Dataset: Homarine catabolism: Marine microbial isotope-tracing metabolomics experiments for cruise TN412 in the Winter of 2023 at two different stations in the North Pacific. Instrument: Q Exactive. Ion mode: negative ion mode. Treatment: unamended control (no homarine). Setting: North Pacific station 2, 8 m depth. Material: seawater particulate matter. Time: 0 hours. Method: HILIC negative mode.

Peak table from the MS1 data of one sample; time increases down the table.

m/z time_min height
176.065 21.07 4.5e4
108.019 21.08 4.1e5
123.019 21.08 1.6e5
146.054 21.08 7.4e4
218.068 21.08 4.7e4
131.043 21.11 5.2e4
94.979 21.13 4.8e5
174.974 21.13 4.9e4
164.057 21.14 5.8e4
115.050 21.14 5.7e4
203.928 21.14 5.6e4
215.009 21.14 4.6e4
98.024 21.18 4.6e5
121.040 21.18 4.0e5
94.004 21.18 1.6e5
107.037 21.18 8.7e4
153.066 21.18 5.1e4
83.032 21.18 4.5e4
61.017 21.19 3.2e5
61.017 21.19 2.9e5
133.984 21.19 8.6e4
182.056 21.19 5.8e4
249.970 21.19 4.8e4
76.990 21.21 2.1e5
265.910 21.21 7.5e4
256.911 21.21 6.3e4
243.100 21.22 6.6e4
178.073 21.22 6.1e4
242.105 21.22 6.0e4
94.963 21.22 5.3e4
92.026 21.22 5.3e4
149.082 21.22 4.5e4
96.032 21.22 4.5e4
244.084 21.22 4.4e4
122.054 21.22 4.3e4
181.073 21.24 4.3e4
148.961 21.25 2.4e5
61.008 21.32 5.2e4
220.084 21.32 5.0e4
188.094 21.32 4.4e4
84.044 21.33 8.1e4
286.889 21.33 7.1e4
314.882 21.33 4.9e4
126.030 21.35 1.2e5
146.046 21.35 5.1e4
69.016 21.35 4.7e4
129.045 21.35 4.4e4
136.014 21.35 4.4e4
80.000 21.35 4.3e4
92.049 21.36 1.2e5
109.003 21.36 5.4e4
61.036 21.38 6.4e4
206.068 21.38 5.6e4
239.105 21.38 4.9e4
117.928 21.38 4.4e4
107.024 21.39 5.0e5
86.024 21.39 4.4e5
149.046 21.39 3.1e5
174.078 21.39 8.2e4
92.026 21.39 4.6e4
160.070 21.39 4.3e4
123.055 21.41 4.7e5
121.040 21.41 4.0e5
111.019 21.41 3.0e5
173.083 21.41 1.7e5
110.043 21.41 1.5e5
156.056 21.41 1.0e5
143.035 21.41 9.9e4
225.089 21.41 7.8e4
126.019 21.41 6.8e4
121.059 21.41 6.5e4
155.045 21.41 6.0e4
108.032 21.41 5.8e4
207.088 21.41 5.8e4
134.054 21.41 5.4e4
241.084 21.41 5.3e4
255.100 21.41 5.2e4
144.019 21.41 4.9e4
68.024 21.41 4.9e4
215.069 21.41 4.5e4
232.084 21.43 6.5e4
102.019 21.43 4.3e4
215.094 21.46 5.0e4
124.014 21.46 4.7e4
246.100 21.47 4.5e4
211.074 21.49 6.1e4
174.974 21.52 5.1e4
61.017 21.55 2.0e5
137.071 21.57 4.8e4
207.953 21.58 4.7e4
236.915 21.60 6.5e4
215.010 21.61 6.0e4
61.027 21.63 7.5e4
61.001 21.66 1.9e5
61.036 21.66 4.6e4
223.925 21.67 4.2e4
220.084 21.69 5.1e4
121.040 21.71 3.6e5
186.933 21.71 5.4e4
178.073 21.71 4.4e4
